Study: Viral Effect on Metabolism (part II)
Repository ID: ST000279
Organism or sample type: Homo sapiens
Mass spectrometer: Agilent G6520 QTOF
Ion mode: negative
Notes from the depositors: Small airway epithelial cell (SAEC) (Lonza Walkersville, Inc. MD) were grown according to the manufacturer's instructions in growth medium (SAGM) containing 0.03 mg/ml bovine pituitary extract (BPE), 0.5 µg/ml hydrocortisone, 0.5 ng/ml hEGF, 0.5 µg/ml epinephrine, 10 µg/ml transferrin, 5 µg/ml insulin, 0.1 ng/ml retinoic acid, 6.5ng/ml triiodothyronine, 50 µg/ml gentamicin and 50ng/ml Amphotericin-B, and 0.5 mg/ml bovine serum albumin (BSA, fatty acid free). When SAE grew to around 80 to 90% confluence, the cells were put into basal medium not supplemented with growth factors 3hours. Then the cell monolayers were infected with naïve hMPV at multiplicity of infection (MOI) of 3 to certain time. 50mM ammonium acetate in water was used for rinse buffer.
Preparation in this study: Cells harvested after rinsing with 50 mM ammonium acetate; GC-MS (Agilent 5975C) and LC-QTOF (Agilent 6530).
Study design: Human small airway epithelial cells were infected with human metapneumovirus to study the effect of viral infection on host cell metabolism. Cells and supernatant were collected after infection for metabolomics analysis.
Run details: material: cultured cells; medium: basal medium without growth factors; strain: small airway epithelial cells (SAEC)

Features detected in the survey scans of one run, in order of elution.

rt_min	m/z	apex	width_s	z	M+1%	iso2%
1.78	369.104	1.3e3	10	-	-	-
1.78	194.058	1.3e3	15	-	-	-
1.78	289.120	1.1e3	13	-	-	-
1.78	575.310	1.0e3	7	-	-	-
1.78	540.327	1.0e3	6	-	-	-
1.78	289.075	1.0e3	9	-	-	-
1.80	274.052	3.6e3	7	-	-	-
1.80	609.354	3.5e3	14	1	43	28
1.80	475.299	3.3e3	12	-	-	-
1.80	325.020	3.2e3	7	-	-	-
1.80	489.294	3.1e3	9	1	51	-
1.80	291.102	2.9e3	9	-	-	-
1.80	220.065	2.9e3	10	-	-	-
1.80	351.096	2.8e3	8	-	-	-
1.80	515.289	2.6e3	9	-	-	-
1.80	474.265	2.6e3	10	-	-	-
1.80	345.089	2.5e3	7	-	-	-
1.80	661.372	2.3e3	8	-	-	-
1.80	583.350	2.2e3	20	-	-	-
1.80	339.034	2.2e3	7	-	-	-
1.80	513.290	2.0e3	7	-	-	-
1.80	304.170	2.0e3	15	-	-	-
1.80	637.350	1.9e3	11	-	-	-
1.80	327.017	1.8e3	4	-	-	-
1.80	192.070	1.8e3	12	-	-	-
1.80	514.292	1.8e3	8	-	-	-
1.80	404.233	1.7e3	17	-	-	-
1.80	516.279	1.7e3	6	-	-	-
1.80	261.129	1.6e3	13	-	-	-
1.80	775.435	1.6e3	13	-	-	-
1.80	511.304	1.5e3	6	-	-	-
1.80	649.346	1.5e3	17	-	-	-
1.80	574.312	1.4e3	9	-	-	-
1.80	691.361	1.4e3	5	-	-	-
1.80	317.096	1.4e3	7	-	-	-
1.80	286.047	1.3e3	9	-	-	-
1.80	533.272	1.3e3	6	-	-	-
1.80	679.367	1.2e3	8	-	-	-
1.80	276.051	1.2e3	5	-	-	-
1.80	566.315	1.2e3	15	-	-	-
1.80	261.056	1.2e3	5	-	-	-
1.80	234.051	1.1e3	7	-	-	-
1.80	201.025	1.1e3	14	-	-	-
1.80	194.939	1.0e3	16	-	-	-
1.81	591.336	3.4e3	19	-	-	-
1.81	470.255	3.4e3	8	-	-	-
1.81	472.256	2.6e3	6	-	-	-
1.81	529.290	2.2e3	9	-	-	-
1.81	257.046	1.9e3	11	-	-	-
1.81	497.274	1.6e3	7	-	-	-
1.81	505.270	1.5e3	9	-	-	-
1.81	318.261	1.3e3	7	-	-	-
1.81	495.273	1.3e3	5	-	-	-
1.81	538.322	1.3e3	7	-	-	-
1.81	629.358	1.2e3	10	-	-	-
1.81	469.262	1.2e3	11	-	-	-
1.81	350.109	1.2e3	9	-	-	-
1.81	555.323	1.1e3	18	-	-	-
1.83	204.913	2.5e3	12	-	-	-
1.83	503.277	2.4e3	9	-	-	-
1.83	599.378	2.4e3	18	-	-	-
1.83	429.242	1.2e3	8	-	-	-
1.83	258.923	1.1e3	4	-	-	-
1.85	188.939	2.9e3	12	-	-	-
1.85	538.331	1.5e3	18	-	-	-
1.86	573.482	2.0e3	19	-	-	-
1.86	741.491	1.0e3	8	-	-	-
1.88	576.494	1.8e3	16	-	-	-
1.88	768.527	1.1e3	17	-	-	-
1.90	418.258	1.4e3	9	-	-	-
1.90	695.460	1.2e3	11	-	-	-
1.90	535.492	1.2e3	18	-	-	-
1.91	463.298	2.5e3	10	-	-	-
1.91	510.487	1.9e3	17	-	-	-
1.91	511.316	1.8e3	10	-	-	-
1.91	784.544	1.2e3	12	-	-	-
1.91	253.077	1.2e3	6	-	-	-
1.91	490.302	1.1e3	5	-	-	-
1.93	842.588	3.6e3	18	1	51	-
1.93	435.280	3.5e3	19	-	-	-
1.93	814.557	3.0e3	17	-	-	-
1.93	580.358	1.5e3	13	-	-	-
1.93	347.213	1.5e3	10	-	-	-
1.93	624.408	1.4e3	13	-	-	-
1.93	537.334	1.4e3	8	-	-	-
1.93	364.237	1.3e3	20	-	-	-
1.93	731.525	1.1e3	16	-	-	-
1.93	840.571	1.0e3	17	-	-	-
1.95	599.537	2.4e3	16	-	-	-
1.95	167.040	1.7e3	11	-	-	-
1.95	695.312	1.5e3	11	-	-	-
1.95	672.463	1.4e3	19	-	-	-
1.95	419.266	1.3e3	7	-	-	-
1.95	808.582	1.3e3	10	-	-	-
1.95	387.288	1.3e3	6	-	-	-
1.95	406.249	1.2e3	9	-	-	-
1.96	401.055	3.2e3	20	-	-	-
1.96	91.023	2.9e3	12	-	-	-
1.96	373.293	2.6e3	20	1	38	-
1.96	415.304	2.6e3	18	-	-	-
1.96	508.472	2.2e3	18	1	41	-
1.96	625.500	1.8e3	17	1	44	-
1.96	342.300	1.8e3	13	-	-	-
1.96	760.539	1.4e3	8	-	-	-
1.96	782.551	1.3e3	10	-	-	-
1.96	740.508	1.1e3	11	-	-	-
1.96	568.494	1.1e3	16	-	-	-
1.96	254.219	1.0e3	8	-	-	-
1.98	389.322	3.5e3	19	1	41	-
1.98	242.176	3.3e3	16	1	24	-
1.98	805.602	2.8e3	17	-	-	-
1.98	651.517	1.9e3	16	1	57	-
1.98	653.532	1.8e3	15	-	-	-
1.98	648.627	1.6e3	30	1	44	-
1.98	570.493	1.6e3	11	-	-	-
1.98	459.375	1.5e3	7	-	-	-
1.98	279.232	1.5e3	30	-	-	-
1.98	679.545	1.3e3	8	-	-	-
1.98	733.538	1.3e3	13	-	-	-
1.98	682.586	1.2e3	18	-	-	-
1.98	644.596	1.1e3	29	-	-	-
1.98	751.548	1.0e3	16	-	-	-
2.00	802.584	2.8e3	18	-	-	-
2.00	616.471	2.6e3	12	-	-	-
2.00	759.566	2.3e3	22	-	-	-
2.00	343.319	2.3e3	19	-	-	-
2.00	832.590	1.9e3	15	-	-	-
2.00	706.627	1.7e3	18	-	-	-
2.00	834.588	1.7e3	14	1	59	-
2.00	758.563	1.7e3	15	-	-	-
2.00	375.309	1.6e3	13	-	-	-
2.00	756.547	1.5e3	13	-	-	-
2.00	643.434	1.5e3	15	-	-	-
2.00	673.476	1.1e3	20	1	51	-
2.00	265.108	1.1e3	8	-	-	-
2.00	714.525	1.1e3	13	-	-	-
2.00	701.547	1.0e3	18	-	-	-
2.01	698.549	3.6e3	21	-	-	-
2.01	646.611	2.7e3	27	1	45	-
2.01	534.486	2.6e3	20	-	-	-
2.01	344.117	1.8e3	29	-	-	-
2.01	265.252	1.3e3	16	-	-	-
2.01	225.085	1.1e3	7	-	-	-
2.01	403.134	1.1e3	10	-	-	-
2.01	439.081	1.0e3	12	-	-	-
2.03	539.521	3.7e3	18	1	23	-
2.03	401.321	2.2e3	13	-	-	-
2.03	381.068	1.6e3	15	-	-	-
2.05	399.310	1.4e3	15	-	-	-
2.05	594.509	1.3e3	18	-	-	-
2.06	741.182	2.3e3	17	1	33	-
2.06	1069.306	1.2e3	11	-	-	-
2.08	727.186	3.3e3	16	1	33	-
2.08	123.012	3.0e3	25	-	-	-
2.08	217.026	1.8e3	10	-	-	-
2.08	209.077	1.4e3	12	-	-	-
2.08	387.293	1.2e3	12	-	-	-
2.10	233.189	3.2e3	16	1	18	-
2.10	221.160	2.7e3	12	-	-	-
2.10	415.310	2.0e3	10	-	-	-
2.10	495.141	1.4e3	24	-	-	-
2.10	472.182	1.1e3	10	-	-	-
2.11	366.109	1.9e3	30	-	-	-
2.11	682.593	1.0e3	11	-	-	-
2.13	743.168	2.5e3	16	1	39	-
2.13	247.169	2.1e3	18	-	-	-
2.13	225.088	1.9e3	12	-	-	-
2.13	529.158	1.5e3	19	-	-	-
2.13	253.082	1.3e3	15	-	-	-
2.13	115.040	1.2e3	15	-	-	-
2.13	185.154	1.0e3	20	-	-	-
2.15	388.815	1.4e3	23	-	-	-
2.15	415.039	1.3e3	19	-	-	-
2.15	354.853	1.3e3	45	-	-	-
2.15	365.099	1.1e3	7	-	-	-
2.15	368.111	1.1e3	21	-	-	-
2.16	329.157	2.7e3	17	-	-	-
2.16	543.153	2.3e3	16	-	-	-
2.16	235.176	2.2e3	17	-	-	-
2.16	474.223	1.9e3	18	-	-	-
2.16	722.184	1.6e3	14	-	-	-
2.16	149.046	1.4e3	8	-	-	-
2.16	365.264	1.4e3	37	-	-	-
2.16	269.117	1.1e3	8	-	-	-
2.18	221.158	2.9e3	7	-	-	-
2.18	481.201	2.6e3	15	1	43	-
2.18	135.045	1.4e3	15	-	-	-
2.18	282.252	1.3e3	17	-	-	-
2.18	183.016	1.0e3	6	-	-	-
2.20	359.163	1.9e3	6	-	-	-
2.20	299.117	1.2e3	10	-	-	-
2.20	267.094	1.0e3	10	-	-	-
2.21	212.074	1.9e3	10	-	-	-
2.21	386.817	1.3e3	29	-	-	-
2.21	404.111	1.0e3	15	-	-	-
2.23	134.048	2.5e3	20	-	-	-
2.23	352.855	1.2e3	65	-	-	-
2.25	762.553	3.6e3	10	-	-	-
2.26	1001.584	2.3e3	10	1	58	-
2.26	1029.612	1.8e3	11	1	59	-
